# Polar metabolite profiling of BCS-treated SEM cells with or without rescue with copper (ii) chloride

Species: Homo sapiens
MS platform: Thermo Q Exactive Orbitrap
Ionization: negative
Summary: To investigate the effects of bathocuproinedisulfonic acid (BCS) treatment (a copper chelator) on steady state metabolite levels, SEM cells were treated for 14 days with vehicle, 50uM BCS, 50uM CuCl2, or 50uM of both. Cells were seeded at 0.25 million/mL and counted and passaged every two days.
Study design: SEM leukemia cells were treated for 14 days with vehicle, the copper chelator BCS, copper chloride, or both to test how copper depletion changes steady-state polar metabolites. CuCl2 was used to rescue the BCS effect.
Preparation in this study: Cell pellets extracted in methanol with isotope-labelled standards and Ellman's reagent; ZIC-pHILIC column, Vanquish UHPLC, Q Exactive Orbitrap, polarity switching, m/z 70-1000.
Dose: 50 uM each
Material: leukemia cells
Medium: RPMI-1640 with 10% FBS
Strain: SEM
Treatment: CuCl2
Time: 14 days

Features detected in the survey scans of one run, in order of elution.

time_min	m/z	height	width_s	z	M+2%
18.68	162.969	2.5e5	12	-	-
18.68	232.925	2.5e5	7	-	-
18.68	198.984	2.0e5	10	-	-
18.68	242.947	1.8e5	6	-	-
18.68	315.902	1.5e5	3	-	-
18.68	518.850	1.2e5	7	-	-
18.68	328.879	1.1e5	4	-	-
18.68	595.820	1.1e5	9	-	-
18.70	163.016	4.6e5	16	-	-
18.70	229.025	3.9e5	20	-	-
18.70	792.246	3.1e5	7	-	-
18.70	789.743	2.1e5	6	-	-
18.70	944.029	2.0e5	9	-	-
18.70	115.001	1.7e5	12	-	-
18.73	845.230	2.8e5	9	-	-
18.75	200.957	3.7e5	18	-	-
18.75	162.903	3.1e5	18	-	-
18.75	228.838	2.2e5	18	-	-
18.75	895.707	1.4e5	10	-	-
18.75	85.029	1.3e5	6	-	-
18.75	161.953	1.3e5	7	-	-
18.75	966.016	1.3e5	9	-	-
18.78	873.384	3.8e5	9	-	-
18.78	134.986	1.8e5	24	-	-
18.78	767.753	1.8e5	7	-	-
18.78	180.958	1.4e5	15	-	-
18.80	873.718	1.5e5	7	-	-
18.80	838.731	1.2e5	6	-	-
18.88	779.735	2.0e5	6	-	-
18.88	794.733	1.8e5	6	-	-
18.88	830.054	1.8e5	6	-	-
18.88	852.718	1.4e5	13	-	-
18.88	93.019	1.3e5	39	-	-
18.90	726.751	2.9e5	6	-	-
18.90	640.782	2.0e5	8	1	-
18.90	832.716	1.8e5	7	-	-
18.90	799.731	1.7e5	7	1	-
18.90	885.699	1.4e5	9	-	-
18.92	620.786	2.6e5	7	1	-
18.92	567.803	1.9e5	7	-	-
18.93	138.942	1.0e6	6	-	-
18.93	408.855	5.0e5	6	1	-
18.93	840.706	3.6e5	8	-	-
18.93	375.869	3.4e5	9	-	-
18.93	734.738	3.4e5	8	-	-
18.93	355.873	3.3e5	7	1	-
18.93	673.770	3.1e5	8	-	-
18.93	746.747	2.4e5	7	-	-
18.93	693.766	2.3e5	8	-	-
18.93	946.671	2.3e5	6	-	-
18.93	587.799	1.6e5	6	1	-
18.93	288.896	1.2e5	12	-	-
18.95	628.774	3.3e5	7	1	9
18.95	562.800	2.3e5	9	1	15
18.95	648.769	1.4e5	6	1	-
18.95	350.870	1.3e6	9	-	-
18.95	456.834	5.7e5	9	1	7
18.95	522.806	4.1e5	8	-	-
18.95	681.757	2.1e5	5	1	-
18.95	156.943	1.6e5	21	-	-
18.97	310.878	1.5e6	11	1	8
18.97	416.842	1.2e6	9	1	6
18.97	636.760	1.2e5	5	1	-
18.98	116.928	3.0e5	12	-	-
18.98	644.747	2.2e5	6	1	18
18.98	363.860	1.6e5	6	1	-
18.98	750.714	1.5e5	6	-	-
18.98	222.924	1.5e5	12	-	-
18.98	284.898	1.3e5	10	-	-
18.98	383.856	1.3e5	6	1	-
18.98	611.762	1.1e5	4	-	-
19.00	472.808	3.4e5	6	-	-
19.00	538.779	2.2e5	6	1	14
19.00	424.829	1.8e5	5	1	-
19.00	578.774	1.6e5	7	-	-
19.00	178.934	1.5e6	14	-	-
19.00	432.816	7.8e5	6	1	12
19.00	660.721	1.4e5	5	-	-
19.00	180.932	1.1e5	14	-	-
19.02	366.844	6.8e5	8	1	14
19.02	488.782	2.3e5	6	1	28
19.02	554.756	2.0e5	6	-	-
19.03	326.852	1.1e6	8	1	14
19.03	676.697	1.3e5	5	1	32
19.03	440.803	1.3e5	5	1	-
19.05	448.790	6.0e5	6	1	20
19.05	570.729	1.9e5	6	-	-
19.05	156.952	8.4e5	20	-	-
19.05	200.942	8.3e5	21	-	-
19.05	382.818	6.4e5	9	1	22
19.05	504.756	2.4e5	7	-	-
19.05	140.940	1.5e5	21	-	-
19.07	464.764	4.6e5	8	1	28
19.07	586.703	1.6e5	8	-	-
19.08	138.942	2.1e6	15	-	-
19.08	260.880	1.8e6	11	-	-
19.08	182.931	1.0e6	23	-	-
19.08	139.976	5.7e5	8	-	-
19.08	262.878	2.6e5	9	-	-
19.08	304.870	1.2e5	9	-	-
19.10	342.826	9.4e5	12	1	23
19.10	520.729	1.5e5	10	-	-
19.10	398.792	5.3e5	14	1	32
19.10	602.676	1.6e5	11	-	-
19.10	221.891	1.1e5	19	-	-
19.12	480.738	4.6e5	14	1	35
19.13	94.993	7.2e5	30	-	-
19.13	194.908	3.9e5	20	-	-
19.13	536.703	1.5e5	14	-	-
19.15	580.695	1.5e5	20	-	-
19.15	276.854	2.1e6	19	1	20
19.15	118.958	1.0e6	11	-	-
19.15	222.885	7.2e5	20	-	-
19.17	618.653	1.6e5	23	-	-
19.18	320.844	2.8e5	20	-	-
19.20	414.766	6.2e5	26	-	-
19.20	139.976	9.6e5	8	-	-
19.20	172.926	3.8e5	20	-	-
19.20	416.764	2.0e5	27	-	-
19.20	458.756	1.5e5	27	-	-
19.20	210.882	1.4e5	17	-	-
19.20	420.800	1.2e5	22	-	-
19.20	218.914	1.2e5	18	-	-
19.22	596.669	1.7e5	23	-	-
19.23	292.828	2.1e6	18	-	-
19.23	95.986	2.1e6	26	-	-
19.23	154.916	2.0e6	20	-	-
19.23	358.800	1.3e6	24	1	25
19.23	374.774	1.1e6	20	-	-
19.23	216.916	8.2e5	20	-	-
19.23	294.826	5.5e5	19	-	-
19.23	496.711	5.1e5	25	1	-
19.23	162.948	4.1e5	27	-	-
19.23	156.914	3.4e5	18	-	-
19.23	436.774	3.3e5	19	-	-
19.23	260.906	2.4e5	6	-	-
19.23	338.816	2.3e5	19	-	-
19.23	298.862	2.2e5	16	-	-
19.23	254.872	2.1e5	18	-	-
19.23	432.738	1.9e5	21	-	-
19.23	240.857	1.3e5	19	-	-
19.25	336.818	7.7e5	18	-	-
19.25	74.968	2.7e5	27	-	-
19.27	498.709	2.1e5	24	-	-
19.27	552.677	1.2e5	21	-	-
19.28	139.976	9.6e5	14	-	-
19.28	430.740	4.4e5	20	1	-
19.28	376.772	3.9e5	19	-	-
19.28	512.685	3.5e5	19	1	57
19.28	116.929	2.8e5	6	-	-
19.28	97.984	1.4e5	29	-	-
19.28	634.626	1.4e5	21	-	-
19.28	612.645	1.4e5	18	-	-
19.28	161.953	1.3e5	27	-	-
19.31	172.917	1.4e5	38	-	-
19.31	438.772	1.2e5	15	-	-
19.33	474.730	2.1e5	20	1	45
19.41	166.054	4.9e5	41	-	-
19.53	116.929	4.8e5	14	-	-
19.56	166.054	5.4e5	11	-	-
19.64	93.019	1.2e5	20	-	-
19.66	382.818	2.0e5	17	-	-
19.71	326.852	2.5e5	19	-	-
19.87	116.929	1.2e6	22	-	-
19.87	166.054	5.7e5	5	-	-
